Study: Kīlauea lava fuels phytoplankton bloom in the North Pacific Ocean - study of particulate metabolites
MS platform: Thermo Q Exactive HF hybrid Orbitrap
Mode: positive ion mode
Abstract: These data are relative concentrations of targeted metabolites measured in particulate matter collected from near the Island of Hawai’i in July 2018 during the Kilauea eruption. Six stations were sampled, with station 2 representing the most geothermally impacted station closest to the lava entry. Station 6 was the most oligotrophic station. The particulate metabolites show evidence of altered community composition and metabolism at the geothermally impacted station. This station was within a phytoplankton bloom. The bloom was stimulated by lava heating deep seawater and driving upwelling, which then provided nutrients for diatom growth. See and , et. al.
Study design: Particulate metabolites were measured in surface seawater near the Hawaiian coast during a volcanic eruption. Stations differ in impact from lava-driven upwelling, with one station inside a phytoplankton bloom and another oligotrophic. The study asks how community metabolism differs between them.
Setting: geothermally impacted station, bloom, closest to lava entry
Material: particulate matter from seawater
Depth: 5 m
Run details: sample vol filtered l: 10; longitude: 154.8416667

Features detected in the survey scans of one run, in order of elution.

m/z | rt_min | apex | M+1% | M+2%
228.9331 | 13.29 | 6.0e4 | - | -
102.0917 | 13.32 | 1.1e5 | - | -
111.5380 | 13.33 | 4.0e4 | - | -
222.5814 | 13.33 | 4.3e4 | - | -
124.0413 | 13.36 | 7.7e4 | - | -
111.0206 | 13.37 | 5.6e5 | - | -
131.0351 | 13.37 | 4.8e4 | - | -
291.9332 | 13.39 | 4.0e4 | - | -
111.0206 | 13.39 | 4.9e5 | - | -
222.5793 | 13.39 | 4.7e4 | - | -
131.0350 | 13.43 | 4.9e4 | - | -
95.5460 | 13.43 | 3.8e4 | - | -
111.0205 | 13.44 | 6.3e5 | - | -
199.9880 | 13.44 | 3.7e5 | - | -
303.8837 | 13.44 | 5.2e4 | - | -
535.8385 | 13.44 | 5.2e4 | - | -
244.9573 | 13.44 | 4.8e4 | - | -
111.5380 | 13.44 | 3.9e4 | - | -
246.9544 | 13.44 | 3.9e4 | - | -
156.9906 | 13.44 | 1.4e5 | - | -
209.9872 | 13.48 | 2.5e5 | - | -
188.5634 | 13.49 | 7.8e4 | - | -
111.0205 | 13.50 | 5.0e5 | - | -
419.3156 | 13.52 | 4.3e4 | - | -
111.0205 | 13.55 | 5.1e5 | - | -
224.9713 | 13.56 | 4.2e4 | - | -
197.0201 | 13.57 | 5.1e4 | - | -
111.0205 | 13.58 | 5.1e5 | - | -
91.0295 | 13.59 | 1.2e5 | - | -
124.0413 | 13.59 | 8.0e4 | - | -
123.0405 | 13.61 | 6.0e5 | - | -
103.9559 | 13.61 | 2.3e5 | - | -
95.0443 | 13.61 | 2.7e5 | - | -
156.9906 | 13.63 | 1.2e5 | - | -
144.9961 | 13.64 | 3.9e4 | - | -
102.0422 | 13.64 | 3.8e4 | - | -
199.9881 | 13.65 | 2.7e5 | 6 | -
111.0205 | 13.65 | 5.1e5 | - | -
124.0414 | 13.71 | 7.0e4 | - | -
111.0205 | 13.73 | 4.8e5 | - | -
156.9906 | 13.74 | 1.2e5 | - | -
111.0205 | 13.75 | 4.9e5 | - | -
103.9558 | 13.78 | 2.3e5 | - | -
197.0201 | 13.78 | 5.2e4 | - | -
214.9861 | 13.79 | 5.8e4 | - | -
477.2928 | 13.80 | 9.1e4 | - | -
494.3194 | 13.80 | 8.2e4 | 40 | -
124.0413 | 13.82 | 7.2e4 | - | -
218.9366 | 13.83 | 4.8e4 | - | -
91.0296 | 13.84 | 1.3e5 | - | -
95.0609 | 13.84 | 7.6e4 | - | -
124.0413 | 13.87 | 6.5e4 | - | -
531.4080 | 13.89 | 8.3e4 | 34 | -
222.5798 | 13.89 | 4.4e4 | - | -
156.9906 | 13.90 | 1.1e5 | - | -
111.0205 | 13.91 | 4.9e5 | - | -
131.0350 | 13.92 | 4.0e4 | - | -
197.0201 | 13.93 | 4.5e4 | - | -
199.9880 | 13.94 | 2.6e5 | - | -
91.0296 | 13.96 | 1.3e5 | - | -
124.0412 | 13.96 | 7.2e4 | - | -
111.0205 | 13.98 | 4.6e5 | - | -
235.8688 | 13.99 | 5.4e4 | - | -
131.0350 | 14.01 | 4.0e4 | - | -
111.0206 | 14.04 | 4.6e5 | - | -
197.0200 | 14.04 | 3.7e4 | - | -
509.5045 | 14.07 | 7.2e4 | - | -
124.0413 | 14.07 | 8.6e4 | - | -
199.9881 | 14.09 | 2.5e5 | - | -
214.9426 | 14.09 | 3.3e5 | 6 | -
215.9800 | 14.09 | 2.5e5 | - | -
111.0205 | 14.10 | 4.4e5 | - | -
124.0415 | 14.14 | 6.9e4 | - | -
91.0296 | 14.16 | 1.2e5 | - | -
537.5357 | 14.17 | 6.3e4 | - | -
214.9862 | 14.18 | 5.3e4 | - | -
92.0374 | 14.18 | 4.0e5 | - | -
103.9559 | 14.18 | 2.4e5 | - | -
231.8747 | 14.19 | 1.6e5 | - | -
144.1384 | 14.19 | 7.4e4 | - | -
111.0205 | 14.20 | 4.7e5 | - | -
199.9881 | 14.20 | 2.2e5 | - | -
188.5634 | 14.20 | 7.2e4 | - | -
95.0496 | 14.20 | 5.7e4 | - | -
228.2323 | 14.20 | 4.9e4 | - | -
182.0270 | 14.20 | 4.1e4 | - | -
199.0536 | 14.21 | 5.1e4 | - | -
91.0296 | 14.22 | 1.3e5 | - | -
105.0451 | 14.25 | 1.2e5 | - | -
222.5796 | 14.27 | 4.3e4 | - | -
91.0296 | 14.28 | 1.3e5 | - | -
111.0205 | 14.29 | 4.4e5 | - | -
536.1658 | 14.29 | 2.4e5 | 36 | 25
197.0201 | 14.30 | 3.8e4 | - | -
104.0373 | 14.30 | 5.7e4 | - | -
144.9964 | 14.34 | 3.7e4 | - | -
111.0206 | 14.35 | 4.5e5 | - | -
216.9396 | 14.38 | 2.3e5 | - | -
91.0296 | 14.39 | 1.2e5 | - | -
111.0205 | 14.39 | 4.7e5 | - | -
105.0451 | 14.40 | 1.1e5 | - | -
233.8717 | 14.41 | 1.5e5 | - | -
91.0296 | 14.42 | 1.3e5 | - | -
123.0405 | 14.43 | 5.8e5 | - | -
559.5176 | 14.43 | 9.2e4 | 39 | -
582.5935 | 14.44 | 4.9e4 | - | -
547.3997 | 14.45 | 4.4e4 | 44 | -
124.0413 | 14.46 | 7.3e4 | - | -
289.8333 | 14.46 | 7.0e4 | - | -
95.0496 | 14.47 | 4.5e4 | - | -
293.8274 | 14.52 | 4.7e4 | - | -
565.5670 | 14.52 | 4.7e4 | - | -
91.0296 | 14.53 | 1.2e5 | - | -
144.9956 | 14.60 | 4.2e4 | - | -
91.0296 | 14.62 | 1.2e5 | - | -
310.8625 | 14.63 | 3.8e4 | - | -
124.0413 | 14.64 | 6.7e4 | - | -
111.0205 | 14.65 | 5.3e5 | - | -
520.4366 | 14.65 | 6.2e4 | - | -
512.5041 | 14.66 | 7.5e4 | 33 | -
131.0351 | 14.68 | 3.8e4 | - | -
111.0205 | 14.70 | 4.6e5 | - | -
105.0451 | 14.70 | 1.0e5 | - | -
91.0296 | 14.71 | 1.3e5 | - | -
105.0450 | 14.73 | 1.0e5 | - | -
111.0205 | 14.76 | 4.0e5 | - | -
610.1844 | 14.76 | 7.6e4 | 45 | 32
91.0296 | 14.78 | 1.2e5 | - | -
587.5488 | 14.79 | 8.4e4 | 38 | -
291.8303 | 14.80 | 8.8e4 | - | -
144.9679 | 14.82 | 4.0e4 | - | -
91.0296 | 14.83 | 1.3e5 | - | -
111.0205 | 14.83 | 4.4e5 | - | -
111.0206 | 14.85 | 3.9e5 | - | -
91.0296 | 14.87 | 1.3e5 | - | -
111.0206 | 14.88 | 4.2e5 | - | -
680.4807 | 14.91 | 2.8e5 | 52 | 13
708.5119 | 14.91 | 1.5e5 | 45 | 14
308.7625 | 14.91 | 4.1e4 | - | -
105.0451 | 14.92 | 1.2e5 | - | -
91.0296 | 15.00 | 1.2e5 | - | -
111.0206 | 15.05 | 3.8e5 | - | -
91.0296 | 15.08 | 1.3e5 | - | -
105.0451 | 15.09 | 1.1e5 | - | -
91.0296 | 15.13 | 1.1e5 | - | -
111.0206 | 15.13 | 3.5e5 | - | -
593.5984 | 15.13 | 2.3e5 | 42 | 10
124.0429 | 15.16 | 6.2e4 | - | -
91.0296 | 15.18 | 1.3e5 | - | -
105.0451 | 15.22 | 1.1e5 | - | -
540.5355 | 15.25 | 6.0e4 | - | -
115.0590 | 15.25 | 4.6e4 | - | -
111.0206 | 15.26 | 3.3e5 | - | -
105.0451 | 15.27 | 1.1e5 | - | -
216.0959 | 15.27 | 4.8e4 | - | -
105.0451 | 15.29 | 1.1e5 | - | -
124.0413 | 15.29 | 7.3e4 | - | -
123.0405 | 15.30 | 5.8e5 | - | -
216.0959 | 15.32 | 4.5e4 | - | -
91.0296 | 15.34 | 1.2e5 | - | -
750.4076 | 15.34 | 4.9e4 | 50 | 48
105.0451 | 15.34 | 1.1e5 | - | -
91.0296 | 15.36 | 1.1e5 | - | -
183.0339 | 15.37 | 4.7e4 | - | -
105.0451 | 15.39 | 9.3e4 | - | -
115.0603 | 15.39 | 3.7e4 | - | -
124.0413 | 15.41 | 6.8e4 | - | -
91.0296 | 15.42 | 1.1e5 | - | -
94.5472 | 15.44 | 1.8e5 | - | -
105.0451 | 15.44 | 9.8e4 | - | -
105.0451 | 15.52 | 9.9e4 | - | -
106.0529 | 15.53 | 4.7e4 | - | -
216.0963 | 15.59 | 4.6e4 | - | -
105.0451 | 15.61 | 9.5e4 | - | -
715.0643 | 15.61 | 1.7e5 | - | -
91.0296 | 15.62 | 1.2e5 | - | -
144.9676 | 15.64 | 3.9e4 | - | -
105.0451 | 15.65 | 9.6e4 | - | -
164.9205 | 15.66 | 7.2e4 | - | -
111.0206 | 15.67 | 2.8e5 | - | -
105.0451 | 15.68 | 1.0e5 | - | -
102.1282 | 15.72 | 1.5e5 | - | -
719.0584 | 15.72 | 4.7e4 | - | -
105.0451 | 15.79 | 1.0e5 | - | -
105.0451 | 15.84 | 9.4e4 | - | -
115.0594 | 15.86 | 4.1e4 | - | -
111.0206 | 15.87 | 2.6e5 | - | -
711.0703 | 15.92 | 1.9e5 | - | -
713.0673 | 15.92 | 2.3e5 | - | -
91.0296 | 15.92 | 1.2e5 | - | -
709.0732 | 15.92 | 9.7e4 | - | -
124.0427 | 15.94 | 5.5e4 | - | -
216.0950 | 15.95 | 3.7e4 | - | -
216.0961 | 16.01 | 4.5e4 | - | -
105.0451 | 16.03 | 1.0e5 | - | -
124.0413 | 16.05 | 6.3e4 | - | -
91.0296 | 16.11 | 1.1e5 | - | -
292.7849 | 16.13 | 4.1e4 | - | -
111.0206 | 16.13 | 2.0e5 | - | -
717.0614 | 16.15 | 9.9e4 | - | -
141.0064 | 16.15 | 4.1e4 | - | -
248.1699 | 16.15 | 3.8e4 | - | -
115.0590 | 16.22 | 5.0e4 | - | -
340.0474 | 16.24 | 5.2e4 | - | -
94.5460 | 16.25 | 2.6e5 | - | -
216.0964 | 16.27 | 4.1e4 | - | -
184.0302 | 16.30 | 1.5e5 | - | -
95.0443 | 16.32 | 3.4e5 | - | -
114.5586 | 16.35 | 3.7e5 | - | -
182.0330 | 16.36 | 3.4e5 | - | -
297.9358 | 16.39 | 4.1e4 | - | -
105.0451 | 16.52 | 8.3e4 | - | -
115.0600 | 16.53 | 3.9e4 | - | -
216.0952 | 16.56 | 4.3e4 | - | -
338.0502 | 16.57 | 6.5e4 | - | -
275.8529 | 16.60 | 6.5e4 | - | -
216.0964 | 16.60 | 4.4e4 | - | -
354.9320 | 16.69 | 6.7e4 | 19 | -
152.0566 | 16.70 | 5.8e4 | - | -
215.8972 | 16.75 | 7.2e4 | - | -
217.8943 | 16.79 | 7.6e4 | - | -
115.0593 | 16.81 | 5.1e4 | - | -
118.1229 | 16.89 | 5.5e4 | - | -
115.5574 | 16.89 | 7.1e4 | - | -
250.9879 | 17.05 | 7.5e4 | - | -
277.8500 | 17.18 | 3.8e4 | - | -
104.1074 | 17.24 | 1.6e5 | - | -
273.8558 | 17.27 | 4.7e4 | - | -
110.5220 | 17.33 | 6.6e4 | - | -
110.5220 | 17.41 | 5.3e4 | - | -
375.7782 | 17.45 | 3.8e4 | - | -
110.5220 | 17.47 | 5.1e4 | - | -
110.5220 | 17.52 | 4.5e4 | - | -
317.8195 | 17.53 | 4.3e4 | - | -
187.1264 | 17.54 | 8.8e4 | - | -
158.1540 | 17.54 | 8.5e4 | - | -
186.1853 | 17.54 | 5.7e4 | - | -
171.1492 | 17.54 | 6.5e5 | 9 | -
225.1961 | 17.54 | 6.3e4 | - | -
198.1853 | 17.54 | 5.4e4 | - | -
179.0638 | 17.54 | 4.6e4 | - | -
140.1434 | 17.54 | 4.6e4 | - | -
216.0965 | 17.54 | 3.9e4 | - | -
101.0795 | 17.56 | 5.3e4 | - | -
199.1805 | 17.57 | 1.0e5 | - | -
169.0886 | 17.57 | 4.0e4 | - | -
217.1046 | 17.58 | 6.8e4 | - | -
173.0785 | 17.59 | 4.8e4 | - | -
144.8903 | 17.59 | 4.2e4 | - | -
110.5220 | 17.63 | 4.5e4 | - | -
314.7794 | 17.64 | 3.7e4 | - | -
194.0098 | 17.65 | 1.3e5 | - | -
718.0227 | 17.65 | 1.3e5 | - | -
196.0069 | 17.66 | 1.1e5 | - | -
200.9622 | 17.66 | 1.0e5 | 12 | -
315.8224 | 17.66 | 4.0e4 | - | -
722.0168 | 17.68 | 5.9e4 | - | -
144.9960 | 17.68 | 3.9e4 | - | -
203.9336 | 17.69 | 5.9e4 | - | -
198.9651 | 17.70 | 1.2e5 | - | -
716.0257 | 17.70 | 1.1e5 | - | -
722.9782 | 17.71 | 6.5e4 | - | -
345.0028 | 17.71 | 5.7e4 | - | -
343.0057 | 17.72 | 7.4e4 | - | -
720.0197 | 17.73 | 1.0e5 | - | -
281.9582 | 17.73 | 4.8e4 | - | -
110.5220 | 17.73 | 4.6e4 | - | -
162.9070 | 17.75 | 7.6e4 | - | -
110.5220 | 17.77 | 5.8e4 | - | -
724.9752 | 17.78 | 5.3e4 | - | -
169.1699 | 17.78 | 4.9e4 | - | -
173.0673 | 17.79 | 5.8e4 | - | -
136.0216 | 17.80 | 1.5e5 | 11 | -
347.9611 | 17.82 | 4.1e4 | - | -
256.8208 | 17.83 | 4.9e4 | - | -
110.5220 | 17.83 | 4.9e4 | - | -
198.8622 | 17.85 | 6.5e4 | - | -
341.0087 | 17.85 | 3.8e4 | - | -
140.9036 | 17.86 | 4.3e4 | - | -
720.9811 | 17.87 | 5.8e4 | - | -
414.7047 | 17.87 | 3.8e4 | - | -
223.8967 | 17.87 | 7.1e4 | - | -
138.9065 | 17.88 | 6.6e4 | - | -
96.9223 | 17.88 | 5.7e4 | - | -
296.7903 | 17.89 | 8.9e4 | - | -
196.8652 | 17.89 | 7.0e4 | - | -
714.0286 | 17.89 | 5.8e4 | - | -
200.1466 | 17.90 | 4.7e5 | - | -
110.5220 | 17.90 | 4.9e4 | - | -
190.9019 | 17.90 | 5.7e4 | - | -
425.2875 | 17.91 | 1.1e5 | - | -
218.1571 | 17.91 | 4.9e4 | - | -
306.8191 | 17.91 | 4.3e4 | - | -
147.9836 | 17.92 | 4.4e5 | - | -
180.8731 | 17.92 | 1.0e5 | - | -
147.9773 | 17.92 | 7.6e4 | - | -
110.5220 | 17.92 | 4.8e4 | - | -
144.9678 | 17.92 | 3.8e4 | - | -
221.8997 | 17.92 | 2.1e5 | - | -
201.1499 | 17.92 | 5.0e4 | - | -
170.0964 | 17.93 | 2.2e5 | - | -
145.9792 | 17.93 | 1.6e5 | - | -
298.7874 | 17.93 | 8.6e4 | - | -
396.7157 | 17.93 | 5.2e4 | - | -
398.7128 | 17.94 | 5.4e4 | - | -
103.9559 | 17.94 | 3.5e5 | - | -
365.1361 | 17.95 | 5.4e4 | - | -
105.9541 | 17.95 | 1.4e5 | - | -
231.9285 | 17.95 | 6.8e4 | - | -
140.0455 | 17.97 | 2.0e5 | - | -
167.1008 | 17.98 | 1.5e5 | - | -
144.0556 | 17.98 | 1.4e5 | - | -
125.0541 | 17.98 | 1.1e5 | - | -
